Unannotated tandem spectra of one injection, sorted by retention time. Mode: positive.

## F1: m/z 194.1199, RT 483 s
112.991, 8 | 135.006, 8 | 135.044, 18 | 171.007, 7 | 183.059, 6 | 184.998, 6 | 185.025, 20 | 189.038, 9 | 194.118, 100

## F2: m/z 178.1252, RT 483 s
82.983, 7 | 84.959, 8 | 91.053, 9 | 99.019, 7 | 119.050, 26 | 123.076, 6 | 131.007, 9 | 131.087, 7 | 134.007, 8 | 135.001, 14 | 149.019, 6 | 161.028, 5 | 176.012, 6 | 178.124, 100

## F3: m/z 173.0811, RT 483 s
117.069, 14 | 127.035, 11 | 131.003, 10 | 140.034, 17 | 149.941, 11 | 150.013, 6 | 151.916, 14 | 161.061, 15 | 173.080, 100

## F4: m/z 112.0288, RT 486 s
75.009, 12 | 79.997, 27 | 84.019, 15 | 87.887, 9 | 88.001, 17 | 88.024, 15 | 90.952, 10 | 93.022, 43 | 99.020, 22 | 109.018, 15 | 112.028, 100

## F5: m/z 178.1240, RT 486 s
74.926, 4 | 91.055, 6 | 112.996, 8 | 118.942, 3 | 119.046, 7 | 131.021, 8 | 149.017, 14 | 178.125, 100

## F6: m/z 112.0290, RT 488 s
75.010, 7 | 84.013, 7 | 90.949, 8 | 93.021, 23 | 98.010, 8 | 99.022, 7 | 100.018, 10 | 102.023, 6 | 107.015, 21 | 109.018, 22 | 112.029, 100

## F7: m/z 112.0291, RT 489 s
90.017, 15 | 93.020, 44 | 95.052, 12 | 98.005, 12 | 98.980, 16 | 99.018, 13 | 112.029, 100

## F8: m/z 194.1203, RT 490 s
97.067, 13 | 120.084, 11 | 134.977, 7 | 135.044, 30 | 150.972, 10 | 152.124, 13 | 170.997, 15 | 172.977, 6 | 177.017, 10 | 177.090, 6 | 194.122, 100

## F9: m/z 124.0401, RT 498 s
78.032, 3 | 80.051, 2 | 84.959, 3 | 111.071, 3 | 121.031, 4 | 124.041, 100

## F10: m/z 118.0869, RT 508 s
98.018, 6 | 100.076, 12 | 104.017, 4 | 112.994, 4 | 118.088, 100

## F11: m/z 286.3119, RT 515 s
80.943, 5 | 89.057, 11 | 90.979, 14 | 132.993, 14 | 145.116, 16 | 237.224, 6 | 240.043, 5 | 243.034, 10 | 244.048, 8 | 246.977, 14 | 249.255, 8 | 286.311, 100

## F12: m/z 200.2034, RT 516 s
80.948, 8 | 90.977, 8 | 140.107, 5 | 159.949, 8 | 160.091, 8 | 167.062, 5 | 176.971, 6 | 189.078, 6 | 200.204, 100

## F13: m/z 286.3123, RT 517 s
95.082, 11 | 149.013, 12 | 151.131, 21 | 180.140, 5 | 182.077, 12 | 201.077, 11 | 210.858, 10 | 222.024, 11 | 223.121, 6 | 224.143, 10 | 225.152, 9 | 226.017, 5 | 241.050, 17 | 243.148, 12 | 257.257, 12 | 258.892, 11 | 262.997, 9 | 286.313, 100

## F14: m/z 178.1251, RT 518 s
119.050, 23 | 131.001, 16 | 132.005, 8 | 140.030, 8 | 167.023, 7 | 178.125, 100

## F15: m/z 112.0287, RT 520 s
75.008, 7 | 84.015, 34 | 88.006, 7 | 90.949, 7 | 93.019, 15 | 97.010, 15 | 98.007, 8 | 99.020, 25 | 100.008, 4 | 106.016, 8 | 109.021, 7 | 112.029, 100

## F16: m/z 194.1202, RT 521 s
85.100, 8 | 107.051, 16 | 118.084, 9 | 132.070, 10 | 135.006, 10 | 135.046, 10 | 194.120, 100

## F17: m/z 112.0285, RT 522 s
78.999, 13 | 84.017, 18 | 87.993, 14 | 91.003, 11 | 93.017, 15 | 99.007, 12 | 99.024, 14 | 102.025, 7 | 106.017, 12 | 107.012, 25 | 109.036, 10 | 112.030, 100

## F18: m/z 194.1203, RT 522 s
116.964, 8 | 116.988, 6 | 135.047, 10 | 136.045, 6 | 151.112, 6 | 152.953, 9 | 157.971, 13 | 162.968, 6 | 167.024, 4 | 172.018, 9 | 184.996, 8 | 191.010, 4 | 194.119, 100

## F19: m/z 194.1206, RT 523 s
112.979, 3 | 122.124, 14 | 131.003, 5 | 135.047, 10 | 149.061, 8 | 149.094, 4 | 153.076, 7 | 167.020, 6 | 194.120, 100

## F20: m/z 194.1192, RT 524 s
79.052, 5 | 89.058, 5 | 107.049, 10 | 125.941, 7 | 126.138, 4 | 135.046, 6 | 151.949, 8 | 194.120, 100

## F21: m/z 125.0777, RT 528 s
80.055, 32 | 84.044, 26 | 84.961, 100

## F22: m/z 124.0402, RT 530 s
98.021, 3 | 113.966, 3 | 124.041, 100

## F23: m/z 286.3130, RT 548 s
90.974, 7 | 115.038, 12 | 115.139, 9 | 131.002, 13 | 202.076, 8 | 206.205, 7 | 215.020, 7 | 220.077, 7 | 232.160, 8 | 235.024, 11 | 261.152, 10 | 268.307, 10 | 284.334, 17 | 286.310, 100

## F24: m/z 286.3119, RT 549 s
137.057, 6 | 151.138, 10 | 169.025, 10 | 192.849, 7 | 220.938, 6 | 243.145, 6 | 244.106, 13 | 252.207, 5 | 270.121, 8 | 270.307, 8 | 272.152, 5 | 284.182, 4 | 284.337, 14 | 286.312, 100

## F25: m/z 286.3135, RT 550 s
85.102, 7 | 95.086, 6 | 180.080, 9 | 192.839, 7 | 218.919, 7 | 220.931, 5 | 223.121, 7 | 248.223, 6 | 257.250, 7 | 269.313, 7 | 284.342, 17 | 286.310, 100

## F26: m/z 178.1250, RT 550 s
104.053, 9 | 119.074, 14 | 131.003, 10 | 149.003, 9 | 150.019, 11 | 178.125, 100

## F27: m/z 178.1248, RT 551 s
116.988, 6 | 117.932, 7 | 119.051, 37 | 120.056, 8 | 148.084, 8 | 167.025, 17 | 169.183, 6 | 178.126, 100

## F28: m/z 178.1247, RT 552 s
93.052, 11 | 120.052, 10 | 130.999, 8 | 149.014, 6 | 160.101, 10 | 167.026, 7 | 168.028, 11 | 169.028, 6 | 178.125, 100

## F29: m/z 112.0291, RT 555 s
75.009, 5 | 79.000, 11 | 83.058, 9 | 84.016, 6 | 88.005, 21 | 89.004, 16 | 93.021, 27 | 97.009, 8 | 98.007, 32 | 99.020, 11 | 100.013, 45 | 100.033, 11 | 106.018, 9 | 107.019, 10 | 109.023, 14 | 112.029, 100

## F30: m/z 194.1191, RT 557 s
120.083, 6 | 135.045, 30 | 136.048, 7 | 141.016, 6 | 149.013, 9 | 167.997, 5 | 188.970, 7 | 189.125, 9 | 194.120, 100

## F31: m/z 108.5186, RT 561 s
75.495, 15 | 78.000, 14 | 86.507, 10 | 97.514, 8 | 98.012, 10 | 98.513, 100

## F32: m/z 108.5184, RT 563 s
87.003, 89 | 96.011, 71 | 98.016, 80 | 105.032, 100

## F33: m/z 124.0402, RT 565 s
78.033, 5 | 124.041, 100

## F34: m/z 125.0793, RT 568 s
83.059, 66 | 102.959, 100 | 116.974, 75

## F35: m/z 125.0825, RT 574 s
80.050, 29 | 84.881, 14 | 115.864, 32 | 115.967, 29 | 125.084, 100

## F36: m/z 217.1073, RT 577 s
134.886, 4 | 173.075, 4 | 183.117, 6 | 194.994, 8 | 195.022, 13 | 207.133, 6 | 217.108, 100

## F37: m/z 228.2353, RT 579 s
115.052, 9 | 136.937, 6 | 138.931, 6 | 157.065, 7 | 158.969, 7 | 162.054, 5 | 168.168, 6 | 181.103, 10 | 184.994, 7 | 189.113, 5 | 195.144, 5 | 205.025, 10 | 208.081, 10 | 213.163, 9 | 228.234, 100

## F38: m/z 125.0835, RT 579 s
84.044, 17 | 102.968, 13 | 107.029, 11 | 115.968, 17 | 116.973, 11 | 125.083, 100

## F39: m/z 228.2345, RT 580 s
90.977, 11 | 97.101, 7 | 148.089, 12 | 158.016, 5 | 163.946, 6 | 164.986, 7 | 186.984, 8 | 188.078, 7 | 195.148, 14 | 203.976, 7 | 228.236, 100

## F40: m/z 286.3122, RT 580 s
80.948, 7 | 85.100, 7 | 160.894, 8 | 164.988, 8 | 165.036, 5 | 198.023, 7 | 217.093, 10 | 226.025, 7 | 242.246, 15 | 265.002, 6 | 282.301, 9 | 284.271, 6 | 286.313, 100

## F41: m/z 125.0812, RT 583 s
85.049, 100

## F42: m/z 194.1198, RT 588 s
80.934, 6 | 135.046, 14 | 136.051, 5 | 176.096, 5 | 190.976, 5 | 194.122, 100

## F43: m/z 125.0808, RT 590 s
84.959, 16 | 125.077, 100

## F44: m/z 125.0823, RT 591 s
103.955, 12 | 107.027, 12 | 116.970, 35 | 125.082, 100

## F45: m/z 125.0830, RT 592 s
78.034, 13 | 80.047, 19 | 96.045, 14 | 122.024, 12 | 125.084, 100

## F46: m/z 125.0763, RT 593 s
99.025, 36 | 113.001, 50 | 116.972, 34 | 125.080, 100

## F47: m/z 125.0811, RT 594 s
83.061, 47 | 84.960, 100 | 97.077, 65 | 111.026, 49

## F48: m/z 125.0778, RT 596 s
80.048, 16 | 101.951, 14 | 116.103, 11 | 116.966, 13 | 125.079, 100

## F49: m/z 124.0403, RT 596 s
116.974, 4 | 124.040, 100

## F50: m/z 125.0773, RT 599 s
78.022, 17 | 78.033, 26 | 83.061, 25 | 84.042, 15 | 84.960, 15 | 125.076, 100

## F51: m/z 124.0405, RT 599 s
84.951, 3 | 112.996, 2 | 124.041, 100

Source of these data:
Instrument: maXis
Sample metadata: run type: blank
Dataset: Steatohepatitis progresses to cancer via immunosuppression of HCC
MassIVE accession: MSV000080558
